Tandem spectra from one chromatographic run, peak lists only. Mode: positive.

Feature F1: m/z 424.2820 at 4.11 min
#Peak m/z,Height
95.087,338
109.064,338
112.086,358
135.078,318
213.128,353
229.143,333
269.175,388
351.251,473
386.262,363
424.281,1000

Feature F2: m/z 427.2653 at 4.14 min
#Peak m/z,Height
112.084,542
140.070,457
147.113,481
148.086,488
149.121,504
202.141,457
358.151,457
389.123,457
394.220,682
427.264,1000

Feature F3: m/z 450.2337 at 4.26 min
#Peak m/z,Height
112.053,647
155.070,754
164.108,606
173.158,656
227.126,1000
303.191,590
389.180,680
413.213,885
433.204,910
433.271,688

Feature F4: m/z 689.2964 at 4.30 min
#Peak m/z,Height
118.087,149
174.091,165
193.087,141
203.823,145
291.160,151
317.708,167
395.229,137
601.256,153
631.547,135
689.301,1000

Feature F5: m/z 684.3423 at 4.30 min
#Peak m/z,Height
217.110,1000
219.095,392
235.196,357
261.128,380
353.230,503
389.178,690
561.245,404
635.345,474
649.309,831
684.343,760

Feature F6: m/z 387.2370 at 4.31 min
#Peak m/z,Height
85.035,828
93.072,1000
101.095,803
125.097,692
207.103,692
209.160,852
228.033,753
259.212,729
287.205,704
367.126,864

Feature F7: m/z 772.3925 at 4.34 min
#Peak m/z,Height
155.069,456
173.079,424
217.107,645
243.156,336
261.132,364
433.202,1000
434.204,406
649.297,387
755.358,396
772.402,756

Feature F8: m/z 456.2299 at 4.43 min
#Peak m/z,Height
136.127,157
189.018,159
211.095,225
221.124,142
223.142,157
225.115,155
239.127,1000
240.129,203
245.147,205
456.228,481

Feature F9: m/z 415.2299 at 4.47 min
#Peak m/z,Height
105.071,798
107.086,628
127.112,1000
206.117,670
209.156,659
307.192,670
333.207,649
363.214,649
381.238,638
387.263,670

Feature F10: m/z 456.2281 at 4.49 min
#Peak m/z,Height
137.098,358
268.105,314
283.156,290
291.031,285
296.137,305
369.224,305
387.251,290
440.255,290
454.216,309
456.228,1000

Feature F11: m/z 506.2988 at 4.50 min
#Peak m/z,Height
171.096,314
189.125,406
205.156,324
225.127,333
245.138,1000
253.138,324
362.161,314
453.241,290
454.250,367
471.255,816

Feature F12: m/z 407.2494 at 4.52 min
#Peak m/z,Height
114.061,234
167.068,307
203.103,234
227.043,237
272.058,280
370.218,237
370.260,261
373.281,265
404.247,234
407.251,1000

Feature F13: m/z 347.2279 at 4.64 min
#Peak m/z,Height
85.034,541
125.094,541
139.111,559
142.129,559
163.112,595
173.116,532
213.116,549
295.234,1000
311.228,712
345.315,811

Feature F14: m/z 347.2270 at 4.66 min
#Peak m/z,Height
115.048,496
129.049,530
155.106,1000
169.083,615
253.274,641
287.198,547
288.196,496
290.102,547
293.209,812
328.110,573

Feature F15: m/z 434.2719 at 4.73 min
#Peak m/z,Height
81.072,793
159.971,793
189.130,655
227.130,689
236.100,828
240.232,667
347.222,712
366.266,828
375.254,1000
399.236,942

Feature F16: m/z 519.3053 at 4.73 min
#Peak m/z,Height
126.099,721
133.089,691
278.158,629
363.225,732
395.474,649
405.739,660
430.227,639
471.304,681
501.298,1000
517.326,969

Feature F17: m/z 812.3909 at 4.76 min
#Peak m/z,Height
240.231,896
241.237,371
307.272,362
343.290,573
359.156,254
365.275,1000
366.275,345
389.187,319
423.283,254
605.279,280

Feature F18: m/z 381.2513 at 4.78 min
#Peak m/z,Height
101.059,724
113.088,829
135.122,763
161.131,777
177.065,843
198.133,855
223.172,790
279.203,803
281.073,869
365.221,1000

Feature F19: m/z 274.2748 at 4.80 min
#Peak m/z,Height
121.076,658
140.077,726
208.811,932
209.925,877
221.157,849
229.112,877
232.958,753
239.170,1000
258.202,685
274.278,1000

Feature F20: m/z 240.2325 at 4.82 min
#Peak m/z,Height
97.069,266
105.033,344
121.107,490
123.079,260
149.136,297
163.079,286
164.080,302
200.007,219
221.157,219
240.236,1000

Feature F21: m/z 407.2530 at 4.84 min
#Peak m/z,Height
95.046,229
113.065,181
139.050,303
147.123,173
189.111,189
245.131,170
332.241,170
391.220,199
405.135,266
407.253,1000

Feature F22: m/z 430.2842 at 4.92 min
#Peak m/z,Height
155.106,339
161.097,339
209.171,368
291.177,404
301.670,386
371.257,1000
395.225,339
395.272,345
411.262,404
413.265,351

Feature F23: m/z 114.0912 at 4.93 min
#Peak m/z,Height
94.045,263
114.091,1000

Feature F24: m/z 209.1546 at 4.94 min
#Peak m/z,Height
169.987,342
209.155,1000

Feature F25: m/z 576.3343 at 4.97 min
#Peak m/z,Height
111.081,747
125.098,851
164.106,896
189.119,747
200.249,874
209.079,770
227.106,828
227.168,1000
243.081,759
335.151,736

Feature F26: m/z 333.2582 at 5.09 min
#Peak m/z,Height
100.991,332
115.088,322
137.098,292
149.059,1000
151.150,281
180.144,302
189.130,327
201.110,302
208.114,296
315.213,337

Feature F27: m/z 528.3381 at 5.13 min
#Peak m/z,Height
91.050,623
127.037,930
133.064,623
156.981,649
159.102,588
163.060,1000
164.932,693
209.148,491
230.241,500
375.292,535

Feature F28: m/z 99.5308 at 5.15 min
#Peak m/z,Height
88.024,1000
97.031,444

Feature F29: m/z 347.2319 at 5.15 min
#Peak m/z,Height
101.061,460
173.075,444
184.171,492
214.128,690
230.252,476
250.929,437
296.917,428
311.220,444
345.220,730
347.232,1000

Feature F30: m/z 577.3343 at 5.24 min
#Peak m/z,Height
105.069,688
171.103,1000
219.169,663
337.232,775
364.239,863
389.109,650
451.209,700
544.366,675
561.384,763
577.332,688

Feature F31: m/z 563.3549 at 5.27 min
#Peak m/z,Height
141.093,417
275.158,417
279.150,475
297.106,547
324.215,417
342.212,468
421.253,425
503.325,439
561.343,849
563.354,1000

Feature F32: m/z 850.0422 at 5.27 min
#Peak m/z,Height
132.986,304
264.164,321
311.219,359
411.941,309
506.993,354
538.907,298
618.131,332
647.908,309
690.352,354
808.001,1000

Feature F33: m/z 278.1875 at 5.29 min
#Peak m/z,Height
105.071,538
117.070,538
133.098,420
150.028,546
155.083,428
204.892,496
210.031,462
233.132,1000
276.142,445
278.188,782

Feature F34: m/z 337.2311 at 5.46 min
#Peak m/z,Height
141.074,524
151.111,873
162.100,730
193.134,556
211.243,714
244.171,746
253.072,540
291.197,952
321.201,540
321.230,1000

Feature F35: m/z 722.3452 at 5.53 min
#Peak m/z,Height
155.070,949
217.109,788
226.953,475
227.133,704
235.090,500
247.134,491
434.217,1000
543.278,525
649.316,593
660.287,500

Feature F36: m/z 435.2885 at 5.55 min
#Peak m/z,Height
121.037,505
166.091,596
224.945,748
261.226,505
273.167,505
283.146,546
364.997,525
399.270,525
417.272,1000
417.321,515

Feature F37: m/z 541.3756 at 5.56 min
#Peak m/z,Height
104.984,853
125.097,853
135.080,794
141.069,779
151.114,868
235.090,868
260.976,912
279.200,868
337.107,1000
429.255,779

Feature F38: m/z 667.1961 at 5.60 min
#Peak m/z,Height
153.090,550
179.155,523
227.184,771
241.157,560
337.107,872
353.081,1000
363.119,615
365.232,542
409.278,523
665.426,679

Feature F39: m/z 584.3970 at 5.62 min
#Peak m/z,Height
137.100,409
143.102,337
197.122,347
211.130,332
284.188,1000
301.216,389
337.112,492
338.104,326
340.288,306
494.759,373

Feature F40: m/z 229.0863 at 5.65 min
#Peak m/z,Height
85.101,445
95.093,155
105.037,452
140.098,39
149.063,342
151.043,793
193.159,297
197.099,290
213.227,426
229.089,1000

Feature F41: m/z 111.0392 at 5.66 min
#Peak m/z,Height
87.001,811
88.026,1000
97.030,729
99.870,338

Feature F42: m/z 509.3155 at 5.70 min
#Peak m/z,Height
139.109,562
171.119,1000
199.105,746
200.153,597
271.167,526
286.215,553
399.233,649
451.344,544
477.375,500
509.322,702

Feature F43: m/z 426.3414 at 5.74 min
#Peak m/z,Height
80.947,323
89.063,349
133.083,857
141.076,392
215.201,444
216.213,392
239.161,407
337.101,333
409.311,1000
410.318,428

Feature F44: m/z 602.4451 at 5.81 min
#Peak m/z,Height
101.061,786
140.067,900
144.084,1000
147.115,814
203.137,786
324.290,971
339.174,929
497.034,886
565.362,800
600.369,886

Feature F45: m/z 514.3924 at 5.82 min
#Peak m/z,Height
93.066,753
105.069,805
114.090,779
117.093,818
229.115,753
246.144,740
307.244,766
324.247,792
497.367,1000
512.334,792

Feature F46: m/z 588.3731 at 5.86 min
#Peak m/z,Height
93.068,934
109.099,1000
149.098,763
175.107,750
177.171,895
181.124,763
187.115,777
196.090,974
205.165,763
336.934,777

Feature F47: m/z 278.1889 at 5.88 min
#Peak m/z,Height
91.052,1000
115.054,845
148.949,742
149.024,931
155.081,949
189.097,845
205.095,914
210.181,810
217.193,690
252.933,776

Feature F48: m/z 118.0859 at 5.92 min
#Peak m/z,Height
107.026,124
118.085,1000

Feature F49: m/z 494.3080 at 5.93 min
#Peak m/z,Height
89.058,593
172.132,565
183.109,1000
245.203,556
275.129,593
281.136,657
303.163,574
307.098,583
342.098,676
491.321,639

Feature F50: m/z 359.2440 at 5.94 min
#Peak m/z,Height
105.031,600
125.102,591
127.106,687
143.105,1000
154.097,591
163.082,748
171.104,591
217.143,965
250.121,574
282.291,557

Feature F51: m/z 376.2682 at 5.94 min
#Peak m/z,Height
125.098,1000
133.105,448
173.150,435
187.118,469
189.112,579
217.145,834
218.139,435
297.245,476
359.244,890
360.243,759

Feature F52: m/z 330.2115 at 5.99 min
#Peak m/z,Height
91.052,474
137.102,416
149.057,1000
215.033,416
231.240,511
248.254,723
267.201,401
311.215,438
313.184,540
315.226,438

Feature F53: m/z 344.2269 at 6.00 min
#Peak m/z,Height
81.068,688
105.033,562
105.069,521
139.079,646
163.076,1000
186.216,615
220.935,521
291.159,646
310.178,646
325.290,531

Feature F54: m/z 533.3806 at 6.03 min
#Peak m/z,Height
172.121,458
177.124,431
241.151,514
321.240,451
459.787,438
499.368,403
527.213,438
531.367,1000
531.443,424
533.386,826

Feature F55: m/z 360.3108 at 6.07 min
#Peak m/z,Height
151.018,476
163.080,367
164.078,343
177.107,380
219.178,349
226.219,1000
227.235,319
310.175,331
323.253,355
325.263,422

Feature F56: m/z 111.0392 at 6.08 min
#Peak m/z,Height
79.021,517
89.507,90
97.032,462
98.511,1000
99.011,310
107.516,497
108.538,579

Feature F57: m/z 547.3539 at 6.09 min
#Peak m/z,Height
93.070,496
133.098,568
225.151,576
305.209,489
333.178,468
337.229,482
379.211,468
429.251,496
545.340,568
547.362,1000

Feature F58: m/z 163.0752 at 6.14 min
#Peak m/z,Height
84.960,192
105.034,656
140.027,216
163.077,1000

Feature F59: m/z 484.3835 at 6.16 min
#Peak m/z,Height
99.043,281
222.139,264
232.185,322
237.112,240
273.237,289
365.143,293
467.361,1000
468.371,293
469.372,244
484.378,855

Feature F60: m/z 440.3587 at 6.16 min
#Peak m/z,Height
89.062,293
130.097,305
134.086,343
137.128,485
229.215,364
263.238,314
372.217,293
423.333,1000
424.329,397
440.363,523

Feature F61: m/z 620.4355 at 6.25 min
#Peak m/z,Height
233.196,606
233.207,732
269.160,504
295.224,457
303.240,504
321.229,480
437.257,527
617.380,480
618.432,488
620.435,1000

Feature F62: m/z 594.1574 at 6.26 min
#Peak m/z,Height
193.049,236
221.142,250
227.121,236
238.092,268
265.144,236
385.088,246
499.182,250
577.135,1000
578.136,426
594.154,285

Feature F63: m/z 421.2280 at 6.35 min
#Peak m/z,Height
221.048,284
222.982,274
239.146,279
240.985,315
295.012,320
321.147,645
339.155,279
341.275,381
419.374,345
421.231,1000

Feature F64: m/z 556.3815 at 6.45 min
#Peak m/z,Height
93.962,360
123.117,379
151.111,342
227.130,329
361.927,385
413.209,348
422.310,391
473.346,1000
474.351,795
539.415,404

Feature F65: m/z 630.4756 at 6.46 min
#Peak m/z,Height
89.060,109
133.086,143
175.092,91
232.224,93
321.244,101
415.301,96
613.456,156
614.451,137
628.310,99
630.482,1000

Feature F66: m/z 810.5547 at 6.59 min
#Peak m/z,Height
175.096,260
187.110,330
247.205,370
291.228,599
315.293,264
377.278,295
426.089,278
477.239,264
628.808,282
810.552,1000

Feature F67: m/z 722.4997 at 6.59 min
#Peak m/z,Height
131.069,385
133.087,1000
165.095,461
192.083,429
247.204,596
248.203,423
291.235,378
417.142,365
549.233,372
722.492,961

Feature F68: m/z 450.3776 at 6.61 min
#Peak m/z,Height
126.069,484
133.086,452
145.122,1000
218.178,444
259.228,421
324.331,516
338.124,508
409.166,428
434.346,516
448.237,476

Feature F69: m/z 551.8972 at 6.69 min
#Peak m/z,Height
133.087,1000
177.107,741
265.164,542
334.246,422
357.760,385
387.177,398
450.783,500
454.305,410
543.378,403
551.896,385

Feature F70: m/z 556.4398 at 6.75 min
#Peak m/z,Height
107.983,536
155.101,551
177.111,795
243.148,740
302.323,575
309.195,496
503.335,567
539.420,882
540.430,685
556.447,1000

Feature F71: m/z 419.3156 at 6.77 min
#Peak m/z,Height
85.105,419
89.059,479
99.115,437
166.085,389
169.192,1000
221.137,527
257.249,473
265.167,431
318.197,407
410.807,838

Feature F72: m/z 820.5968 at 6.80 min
#Peak m/z,Height
95.048,228
97.102,240
133.086,384
175.107,243
257.246,224
265.164,221
301.268,316
326.851,262
505.312,240
820.599,1000

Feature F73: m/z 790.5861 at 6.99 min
#Peak m/z,Height
89.057,161
111.116,231
207.985,194
213.163,170
221.145,173
490.330,191
492.313,173
708.204,188
787.491,182
790.584,1000

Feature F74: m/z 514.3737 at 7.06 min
#Peak m/z,Height
87.042,576
102.067,585
102.967,551
131.074,559
183.109,551
320.752,619
402.207,542
406.747,644
455.336,627
512.415,1000

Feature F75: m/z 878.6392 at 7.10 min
#Peak m/z,Height
99.116,203
117.087,180
133.090,449
133.107,272
177.108,339
213.154,215
490.048,199
669.016,184
764.499,218
878.637,1000

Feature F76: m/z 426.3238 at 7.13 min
#Peak m/z,Height
89.065,669
133.085,938
221.139,750
301.222,652
318.197,875
318.697,634
347.312,812
407.327,1000
418.832,607
420.295,732

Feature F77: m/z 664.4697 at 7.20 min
#Peak m/z,Height
81.070,219
129.088,208
217.196,201
279.060,198
338.128,226
386.258,233
492.309,208
584.476,201
661.434,219
664.472,1000

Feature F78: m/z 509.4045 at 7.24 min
#Peak m/z,Height
89.060,579
133.086,1000
134.094,245
177.112,356
255.229,294
256.247,266
271.163,229
315.289,297
327.196,223
509.408,464

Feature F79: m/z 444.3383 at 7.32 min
#Peak m/z,Height
81.072,308
90.976,365
162.990,333
172.150,436
199.075,513
232.119,353
261.136,397
296.168,353
311.293,321
444.339,1000

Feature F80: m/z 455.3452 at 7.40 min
#Peak m/z,Height
89.062,800
133.087,965
155.102,618
177.114,1000
222.137,465
243.151,776
296.181,500
352.269,565
446.828,941
455.350,641

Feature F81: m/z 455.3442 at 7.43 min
#Peak m/z,Height
89.058,1000
100.087,616
111.078,598
285.284,571
287.178,607
340.200,616
340.710,625
436.372,750
449.306,581
453.387,893

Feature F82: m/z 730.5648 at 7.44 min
#Peak m/z,Height
115.109,355
117.091,245
118.096,216
141.166,256
173.155,520
179.118,253
283.260,439
369.194,216
695.478,238
730.563,1000

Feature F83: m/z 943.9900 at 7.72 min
#Peak m/z,Height
117.091,496
195.137,570
217.143,533
401.968,452
511.120,548
546.353,474
553.747,489
829.210,452
936.301,474
943.988,1000

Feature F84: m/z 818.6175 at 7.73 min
#Peak m/z,Height
113.133,78
127.148,81
133.086,81
140.065,86
209.079,81
212.235,80
519.264,90
572.465,94
801.596,81
818.616,1000

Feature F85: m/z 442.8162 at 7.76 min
#Peak m/z,Height
133.082,528
174.015,537
177.111,537
219.113,626
310.308,504
318.700,569
326.708,528
399.322,521
432.813,1000
434.305,967

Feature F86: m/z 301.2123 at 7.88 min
#Peak m/z,Height
107.072,157
109.099,192
162.906,133
182.167,175
258.253,133
268.095,252
271.268,126
279.895,157
283.170,126
301.212,1000

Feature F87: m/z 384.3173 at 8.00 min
#Peak m/z,Height
125.132,213
140.065,234
163.089,277
184.176,202
190.996,255
201.021,292
205.017,303
232.161,207
367.222,229
384.320,1000

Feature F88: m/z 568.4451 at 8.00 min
#Peak m/z,Height
133.084,627
141.161,357
205.105,373
241.176,420
265.167,420
265.247,352
498.796,357
499.294,342
563.351,357
568.441,1000

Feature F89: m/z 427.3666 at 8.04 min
#Peak m/z,Height
80.946,468
95.085,468
153.105,798
161.131,784
187.145,511
267.237,496
269.236,496
384.366,576
425.283,576
427.361,1000

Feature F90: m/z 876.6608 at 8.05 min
#Peak m/z,Height
133.087,220
177.108,412
221.142,267
227.199,220
273.049,227
340.207,231
819.559,247
859.621,349
872.588,231
876.656,1000

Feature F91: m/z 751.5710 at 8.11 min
#Peak m/z,Height
115.111,406
116.113,247
125.099,286
173.153,347
175.129,282
231.200,247
385.806,259
562.073,290
749.532,541
751.566,1000

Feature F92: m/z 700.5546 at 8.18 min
#Peak m/z,Height
97.100,254
133.089,234
183.128,258
242.865,242
327.211,250
327.304,211
330.246,211
531.939,215
651.055,215
700.549,1000

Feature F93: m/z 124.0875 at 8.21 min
#Peak m/z,Height
124.039,303
124.089,1000

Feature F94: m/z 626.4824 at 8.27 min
#Peak m/z,Height
89.060,333
97.104,234
101.057,238
236.216,222
244.180,230
352.930,238
391.350,253
586.332,245
620.981,230
626.482,1000

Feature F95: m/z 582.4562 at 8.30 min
#Peak m/z,Height
89.060,336
97.098,255
125.139,349
131.085,255
177.110,332
276.159,260
305.692,294
396.325,277
576.048,277
582.459,1000

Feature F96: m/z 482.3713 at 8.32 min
#Peak m/z,Height
117.091,278
131.072,205
173.153,1000
175.138,177
185.152,205
203.164,180
217.196,193
347.280,298
463.396,182
465.376,170

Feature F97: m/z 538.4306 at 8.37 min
#Peak m/z,Height
81.072,672
139.112,566
166.091,593
183.209,566
301.211,655
312.286,558
329.268,531
521.443,566
533.673,717
538.434,1000

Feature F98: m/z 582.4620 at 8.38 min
#Peak m/z,Height
139.149,522
266.282,496
336.894,478
346.792,496
381.771,628
389.798,496
422.351,531
470.726,646
564.460,558
582.463,1000

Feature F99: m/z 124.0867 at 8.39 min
#Peak m/z,Height
124.038,702
124.086,1000
124.114,303

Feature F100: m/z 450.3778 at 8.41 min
#Peak m/z,Height
90.978,327
183.204,397
195.125,750
267.240,378
312.764,346
347.269,333
402.902,385
405.359,1000
406.366,346
433.347,346

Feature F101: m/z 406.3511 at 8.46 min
#Peak m/z,Height
89.066,479
107.084,438
151.101,1000
179.091,660
229.214,410
320.802,424
355.197,347
389.326,618
390.320,403
390.352,389

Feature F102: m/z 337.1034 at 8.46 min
#Peak m/z,Height
89.066,155
111.078,175
135.004,178
244.845,158
246.063,20
267.097,165
319.278,155
335.224,172
337.107,1000

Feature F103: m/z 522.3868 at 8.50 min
#Peak m/z,Height
115.114,550
173.154,1000
174.154,309
175.134,285
175.155,281
191.167,289
214.153,410
243.168,506
389.253,402
513.884,285

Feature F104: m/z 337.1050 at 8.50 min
#Peak m/z,Height
89.058,267
135.122,418
190.906,260
248.060,281
267.867,336
284.111,205
319.284,343
320.297,219
337.100,1000

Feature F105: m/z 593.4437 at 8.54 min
#Peak m/z,Height
162.909,372
232.131,477
254.145,465
355.797,436
458.787,413
459.783,366
584.928,1000
585.437,634
587.415,378
593.440,913

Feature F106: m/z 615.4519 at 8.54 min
#Peak m/z,Height
125.130,781
195.123,781
309.279,795
572.308,945
580.120,822
584.927,795
589.658,891
598.413,809
606.946,1000
609.935,959

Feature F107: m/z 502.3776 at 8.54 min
#Peak m/z,Height
115.110,442
117.094,1000
157.128,488
175.129,504
254.142,488
298.863,504
299.210,434
388.845,434
499.022,442
500.402,496

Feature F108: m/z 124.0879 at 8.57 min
#Peak m/z,Height
123.090,456
124.034,306
124.086,1000
124.109,228

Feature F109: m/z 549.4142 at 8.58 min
#Peak m/z,Height
89.052,448
133.086,695
186.119,437
219.122,419
265.163,425
414.765,523
417.346,471
540.902,661
541.411,833
549.420,1000

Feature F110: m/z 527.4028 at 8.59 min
#Peak m/z,Height
89.060,616
137.098,384
177.120,435
193.129,390
275.228,452
385.368,441
524.361,1000
524.413,429
524.869,763
527.399,576

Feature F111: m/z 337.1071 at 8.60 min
#Peak m/z,Height
93.072,255
162.904,235
164.907,200
208.889,270
258.858,285
263.061,295
267.149,265
318.815,210
319.160,225
337.109,1000

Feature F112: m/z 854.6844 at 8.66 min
#Peak m/z,Height
115.112,244
127.151,265
176.103,256
227.198,291
255.235,1000
267.169,359
268.310,244
791.609,265
797.459,329
854.691,350

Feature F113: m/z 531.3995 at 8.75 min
#Peak m/z,Height
87.044,488
115.110,604
137.105,587
148.978,479
158.970,554
173.153,496
175.137,620
226.952,1000
333.197,504
529.370,570

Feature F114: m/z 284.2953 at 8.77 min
#Peak m/z,Height
97.098,88
111.116,97
127.079,86
192.872,90
193.986,95
216.932,93
225.978,90
261.892,88
266.302,151
284.298,1000

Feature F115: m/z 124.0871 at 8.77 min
#Peak m/z,Height
123.146,197
123.970,142
124.034,142
124.087,1000
124.127,326

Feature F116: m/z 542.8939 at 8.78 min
#Peak m/z,Height
81.032,265
115.074,354
115.112,1000
117.092,538
173.154,622
175.135,391
231.194,352
272.194,281
365.290,220
538.456,197

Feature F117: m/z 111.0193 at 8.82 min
#Peak m/z,Height
98.954,879
100.015,879
100.093,379
101.009,1000
107.014,848

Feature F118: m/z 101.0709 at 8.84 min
#Peak m/z,Height
79.724,39
101.072,1000

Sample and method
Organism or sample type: Homo sapiens
Instrument: maXis
Time: week 9
Method: C18 positive ESI, maXis Q-TOF
Material: skin swab, Arm
Clinical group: healthy
Treatment: personal products resumed
Study: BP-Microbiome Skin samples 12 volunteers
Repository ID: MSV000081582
